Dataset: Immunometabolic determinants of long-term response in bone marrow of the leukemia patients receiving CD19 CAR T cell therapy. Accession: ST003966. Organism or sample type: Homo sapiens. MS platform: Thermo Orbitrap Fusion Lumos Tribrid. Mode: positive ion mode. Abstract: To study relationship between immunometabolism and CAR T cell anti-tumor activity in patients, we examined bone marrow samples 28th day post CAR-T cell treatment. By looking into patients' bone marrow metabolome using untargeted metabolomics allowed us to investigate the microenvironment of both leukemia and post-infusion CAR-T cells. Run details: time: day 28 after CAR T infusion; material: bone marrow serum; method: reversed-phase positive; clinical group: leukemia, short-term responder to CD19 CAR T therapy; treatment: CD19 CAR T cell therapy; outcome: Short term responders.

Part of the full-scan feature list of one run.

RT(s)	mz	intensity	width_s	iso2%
779	120.0255	3.0e6	5	-
779	185.9964	2.8e6	6	-
779	106.5201	2.8e6	5	-
779	144.9602	2.5e6	7	-
779	118.0281	2.5e6	3	-
779	119.9752	2.0e6	5	-
779	121.0233	1.9e6	6	-
779	149.9516	1.8e6	3	-
779	313.8921	1.5e6	3	-
779	263.8944	1.4e6	3	-
780	138.9801	5.6e6	5	-
780	337.9073	3.4e6	5	-
780	630.7737	3.3e6	5	-
780	560.7542	3.3e6	4	-
780	112.5162	2.6e6	6	-
780	710.6813	2.5e6	4	-
780	102.9543	2.1e6	4	-
780	132.0348	1.5e6	5	-
780	109.0188	8.7e5	5	-
780	133.9746	5.4e6	5	-
780	134.9725	5.3e6	8	-
780	481.8449	4.8e6	6	-
780	561.7517	4.8e6	5	-
780	415.8173	4.6e6	7	-
780	336.9084	4.3e6	3	-
780	483.8408	3.9e6	5	-
780	109.5153	3.6e6	6	-
780	119.9571	3.5e6	5	-
780	632.7701	3.5e6	5	-
780	252.8582	3.3e6	7	-
780	101.9644	3.3e6	3	-
780	739.6738	3.3e6	3	-
780	589.7467	2.5e6	6	-
780	124.9643	2.5e6	5	-
780	127.9659	2.3e6	7	-
780	712.6771	2.2e6	4	-
780	270.8693	1.8e6	5	-
780	146.9885	1.5e6	6	-
781	667.6702	5.0e6	5	-
781	251.8606	4.2e6	5	-
781	663.6776	3.7e6	5	-
781	372.7944	3.6e6	5	-
781	102.0104	3.6e6	5	-
781	631.7714	3.6e6	6	-
781	515.7462	3.6e6	5	-
781	107.0190	3.0e6	4	-
781	591.7430	3.0e6	6	-
781	815.6004	2.7e6	3	-
781	306.9173	2.6e6	6	-
781	558.7689	2.5e6	4	-
781	305.9194	2.5e6	9	-
781	738.6772	2.4e6	4	-
781	152.0706	2.2e6	10	-
781	514.7481	1.9e6	4	-
781	135.9702	1.5e6	6	-
781	629.7763	1.2e6	6	-
782	442.8141	5.1e6	7	-
782	563.7483	5.1e6	5	-
782	517.7421	4.4e6	6	-
782	125.9623	4.3e6	5	-
782	590.7449	3.7e6	6	-
782	416.8157	3.0e6	7	-
782	557.7711	2.1e6	5	-
782	169.9839	1.8e6	6	-
782	269.8716	1.6e6	4	-
782	156.9806	2.2e6	6	-
782	385.8263	2.1e6	6	-
782	258.9375	2.1e6	5	-
782	373.7921	1.9e6	6	-
783	494.7122	2.9e6	2	-
783	158.9919	2.7e6	9	-
783	149.0961	2.6e6	87	-
783	565.7442	1.7e6	3	-
783	167.9923	1.3e6	4	-
783	132.9570	1.2e6	8	-
783	101.9702	7.0e5	4	-
783	151.0352	3.3e6	6	-
783	123.0403	3.2e6	6	-
783	113.5182	2.2e6	3	-
783	299.9638	1.8e6	6	-
783	118.9776	1.5e6	7	-
783	110.0088	1.3e6	5	-
783	175.9547	1.2e6	10	-
784	111.0154	1.2e6	5	-
784	506.2126	1.1e6	5	-
784	194.1177	1.1e6	8	-
784	307.9148	2.3e6	9	-
784	379.7428	2.0e6	7	-
784	285.9089	1.1e6	6	-
784	284.9110	1.0e6	10	-
784	121.9662	6.9e5	4	-
785	185.9886	5.6e6	3	-
785	494.2118	2.0e6	6	-
785	311.6618	1.9e6	6	-
785	269.0995	1.2e6	6	-
785	138.0914	1.1e6	4	-
785	804.5498	7.7e5	3	-
785	100.0063	1.7e6	7	-
785	289.6418	1.1e6	5	-
786	339.6221	2.7e6	7	-
786	273.9170	2.5e6	3	-
786	327.5960	2.4e6	7	-
786	143.9968	2.1e6	3	-
786	422.8455	1.9e6	4	-
786	315.9414	1.8e6	4	-
786	292.9256	1.7e6	5	-
786	787.6037	1.1e6	9	-
786	154.0047	7.3e5	5	-
787	139.0179	2.5e6	7	-
787	423.8435	2.3e6	3	-
787	703.1868	1.8e6	6	-
787	410.7623	1.4e6	6	-
787	164.9900	9.4e5	3	-
787	409.0751	8.5e5	4	-
787	701.1877	3.0e6	6	-
787	328.0954	2.3e6	6	-
787	348.1092	2.2e6	8	-
787	784.5759	1.9e6	16	-
787	379.2430	1.7e6	5	-
787	299.1435	1.4e6	7	-
787	140.9617	1.4e6	10	-
787	329.5933	1.2e6	5	-
787	354.9319	1.2e6	8	-
787	388.5619	1.2e6	4	-
787	422.7621	9.7e5	6	-
787	111.0391	9.6e5	4	-
787	181.9884	8.7e5	6	-
787	275.9120	8.1e5	5	-
788	328.5943	2.6e6	7	-
788	340.1230	1.3e6	4	-
788	318.6097	1.2e6	5	-
788	288.6409	9.4e5	5	-
788	423.5720	7.3e5	5	-
788	702.1865	3.2e6	8	-
788	317.6600	2.4e6	6	-
788	319.1089	1.8e6	4	-
788	276.6333	1.8e6	6	-
788	240.0997	1.7e6	8	-
788	543.7732	1.5e6	6	-
788	368.8415	1.4e6	4	-
788	393.0741	1.2e6	4	-
788	393.5739	1.2e6	4	-
788	289.1770	1.2e6	7	-
788	269.6435	8.7e5	3	-
788	280.6728	7.8e5	4	-
789	598.2650	4.7e6	7	-
789	307.1502	4.3e6	7	-
789	288.1605	4.1e6	7	-
789	580.2921	3.1e6	7	-
789	369.1748	1.8e6	6	-
789	318.6586	1.3e6	4	-
789	362.8508	1.0e6	4	-
789	700.1897	9.7e5	4	-
789	683.2155	7.5e5	5	-
789	553.2586	5.4e6	6	-
789	478.3290	3.8e6	10	-
789	552.7591	3.6e6	5	-
789	552.2594	2.9e6	6	-
789	772.4656	2.2e6	5	-
789	277.1324	1.6e6	7	-
789	315.0280	1.5e6	7	-
789	356.0542	1.4e6	7	-
789	627.7231	1.1e6	4	-
789	109.5216	8.5e5	9	-
789	403.4819	8.1e5	2	-
789	758.5684	7.8e5	4	-
790	101.5087	5.8e6	6	-
790	780.5531	5.6e6	11	-
790	760.5846	5.2e6	14	-
790	276.6523	4.4e6	8	-
790	268.1487	4.1e6	8	-
790	314.0301	3.1e6	7	-
790	184.0734	2.8e6	9	-
790	786.6006	1.9e6	23	-
790	355.0564	1.1e6	7	-
790	800.9251	1.0e6	2	-
790	316.0253	9.4e5	8	-
790	771.9651	8.8e5	4	-
790	804.5520	7.9e5	4	-
790	538.8147	6.9e5	4	-
790	223.9886	5.5e6	18	-
790	318.1597	1.9e6	7	-
790	280.1715	1.0e6	6	-
790	554.7584	7.0e5	3	-
791	554.2576	2.3e6	7	-
791	295.6483	2.0e6	7	-
791	546.3553	9.0e5	7	-
791	534.2952	7.8e5	5	-
791	459.2490	7.1e5	3	-
792	591.2619	2.6e6	4	-
792	515.8147	2.4e6	6	-
792	110.0084	1.1e6	5	-
792	354.1126	1.1e6	5	-
792	130.5216	1.0e6	4	-
792	137.9641	6.7e5	3	-
792	991.6712	5.4e6	6	25
792	520.3396	3.6e6	11	-
792	701.5590	3.4e6	11	-
792	112.9668	1.6e6	33	-
792	756.5533	1.5e6	10	-
